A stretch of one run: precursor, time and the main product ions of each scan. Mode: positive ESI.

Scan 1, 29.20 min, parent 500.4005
[291.228, 1000] [349.271, 659] [305.243, 643] [105.067, 640] [315.184, 605] [483.388, 501] [357.133, 387] [292.227, 371] [261.218, 322] [319.255, 292] [463.340, 289] [103.056, 256] [107.062, 253] [484.387, 253] [267.159, 213] [141.111, 202] [360.203, 202] [91.052, 193] [306.253, 191] [362.301, 188] [365.312, 188] [120.088, 183] [289.213, 177] [482.409, 174] [325.200, 166] [343.221, 166] [262.222, 158] [467.312, 153]

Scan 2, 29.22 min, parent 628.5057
[481.351, 1000] [429.269, 868] [615.442, 772] [355.211, 589] [335.255, 565] [291.224, 426] [539.396, 278] [337.205, 242] [305.248, 228] [411.258, 206] [331.261, 193] [269.172, 166] [287.238, 164] [317.237, 161] [357.145, 139] [133.087, 117] [611.469, 104] [430.268, 103] [353.207, 101] [371.220, 97] [105.066, 92] [121.066, 87] [273.217, 87] [309.191, 79] [109.099, 78] [626.348, 76] [423.307, 75] [313.204, 72]

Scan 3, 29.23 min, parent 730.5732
[730.564, 1000] [463.366, 136] [357.156, 135] [728.565, 129] [423.337, 127] [713.550, 114] [525.370, 91] [538.486, 83] [714.539, 66] [377.319, 64] [323.219, 62] [379.297, 58] [317.255, 56] [367.228, 54] [717.502, 51] [712.552, 49] [481.380, 47] [539.476, 46] [101.053, 44] [593.390, 42] [424.330, 41] [305.231, 39] [443.282, 36] [537.487, 35] [727.473, 35] [458.094, 34] [672.385, 34] [129.089, 32]

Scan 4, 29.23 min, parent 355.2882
[355.283, 1000] [319.301, 52] [337.311, 37] [296.295, 24] [309.310, 21] [109.057, 18] [301.305, 16] [99.086, 15] [353.281, 14] [155.195, 14] [353.432, 13] [98.087, 13] [111.120, 13] [339.283, 12] [97.096, 11] [282.193, 11] [322.283, 11] [338.107, 11] [110.068, 11] [320.293, 11] [338.338, 10] [321.399, 10] [295.226, 10] [141.095, 9] [302.281, 8] [292.253, 8] [310.326, 8] [225.220, 8]

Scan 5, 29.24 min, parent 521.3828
[288.084, 1000] [270.078, 615] [133.078, 303] [503.298, 252] [265.159, 229] [519.359, 221] [386.128, 217] [404.135, 192] [289.080, 167] [357.155, 154] [371.222, 152] [309.189, 146] [109.102, 144] [459.286, 141] [365.279, 132] [105.069, 124] [344.056, 124] [285.274, 122] [503.441, 115] [441.271, 112] [115.074, 110] [282.272, 110] [121.102, 109] [446.185, 109] [339.224, 105] [398.177, 95] [517.194, 94] [330.302, 92]

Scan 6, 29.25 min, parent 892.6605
[765.782, 1000] [806.879, 567] [281.125, 544] [599.208, 544] [295.692, 533] [296.215, 533] [467.122, 533] [523.376, 533] [451.372, 511] [129.058, 500] [396.228, 500] [797.519, 478] [359.149, 444] [479.201, 444] [603.477, 444] [417.271, 433] [756.623, 433] [452.280, 422] [512.332, 422] [547.794, 422] [535.222, 400] [759.438, 400] [381.299, 389] [788.457, 378] [357.143, 367] [394.197, 367] [618.415, 367] [679.489, 367]

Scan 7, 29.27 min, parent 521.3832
[288.085, 1000] [270.077, 618] [344.067, 377] [289.084, 333] [285.274, 325] [133.089, 308] [519.319, 295] [391.337, 240] [503.326, 238] [309.186, 194] [386.120, 165] [300.080, 162] [117.087, 150] [329.298, 144] [135.092, 137] [283.173, 131] [481.352, 131] [271.075, 128] [406.230, 128] [177.113, 116] [312.208, 115] [101.056, 113] [312.125, 110] [475.018, 96] [503.468, 96] [457.318, 93] [484.345, 93] [121.083, 90]

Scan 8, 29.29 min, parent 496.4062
[287.254, 1000] [357.145, 577] [451.366, 350] [358.146, 330] [494.562, 301] [283.170, 255] [494.382, 222] [413.350, 199] [480.395, 181] [301.251, 171] [133.096, 151] [346.297, 145] [398.173, 145] [452.354, 145] [399.168, 140] [130.046, 137] [89.065, 128] [345.304, 125] [479.391, 123] [131.105, 119] [483.401, 105] [359.153, 99] [117.122, 94] [457.079, 94] [450.208, 88] [344.180, 82] [493.556, 77] [396.375, 76]

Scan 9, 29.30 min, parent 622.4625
[105.064, 1000] [291.216, 760] [620.420, 554] [349.261, 492] [117.088, 364] [103.038, 333] [133.080, 333] [619.305, 314] [408.312, 291] [465.361, 256] [578.504, 252] [343.149, 244] [281.200, 240] [407.309, 236] [537.281, 236] [357.154, 233] [99.071, 221] [356.227, 221] [517.741, 221] [293.230, 217] [341.173, 213] [274.175, 205] [453.193, 205] [477.325, 205] [587.428, 205] [605.442, 205] [411.277, 202] [467.262, 198]

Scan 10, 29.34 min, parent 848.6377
[848.643, 1000] [635.379, 665] [636.375, 557] [637.390, 404] [832.588, 400] [133.092, 326] [423.317, 326] [378.303, 304] [765.791, 283] [521.220, 274] [357.157, 239] [398.760, 239] [738.456, 217] [485.291, 213] [384.274, 200] [463.322, 196] [753.478, 196] [465.330, 191] [497.307, 187] [134.084, 183] [390.335, 183] [398.152, 183] [441.190, 183] [537.247, 183] [279.112, 174] [358.135, 174] [368.060, 174] [430.285, 174]

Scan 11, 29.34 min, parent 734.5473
[734.543, 1000] [717.512, 154] [732.822, 108] [732.538, 94] [525.379, 91] [731.573, 80] [583.418, 73] [261.216, 59] [584.425, 57] [718.508, 49] [121.066, 44] [357.158, 40] [305.245, 38] [691.285, 36] [399.238, 35] [604.298, 33] [335.256, 32] [291.236, 31] [317.257, 30] [719.504, 29] [119.050, 27] [349.266, 26] [526.385, 26] [287.241, 23] [720.513, 23] [439.325, 23] [427.315, 22] [605.287, 21]

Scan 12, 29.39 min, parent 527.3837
[527.388, 1000] [487.331, 394] [327.201, 377] [328.196, 345] [525.449, 339] [525.309, 332] [283.259, 320] [291.229, 315] [488.341, 294] [130.041, 229] [357.144, 192] [270.275, 170] [287.192, 170] [437.317, 161] [463.312, 148] [313.165, 146] [269.183, 143] [509.397, 140] [317.231, 127] [470.210, 127] [355.204, 126] [321.228, 122] [316.197, 118] [441.319, 118] [510.361, 114] [483.330, 113] [337.194, 107] [293.179, 103]

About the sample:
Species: Microbacteriaceae
Mass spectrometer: micrOTOF-Q II
This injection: extract: ethyl acetate; material: bacterial culture extract; medium: A1 liquid medium; method: C18 reverse phase, ESI positive, micrOTOF-Q II; setting: marine, Antarctica; insecticidal activity class: C
Data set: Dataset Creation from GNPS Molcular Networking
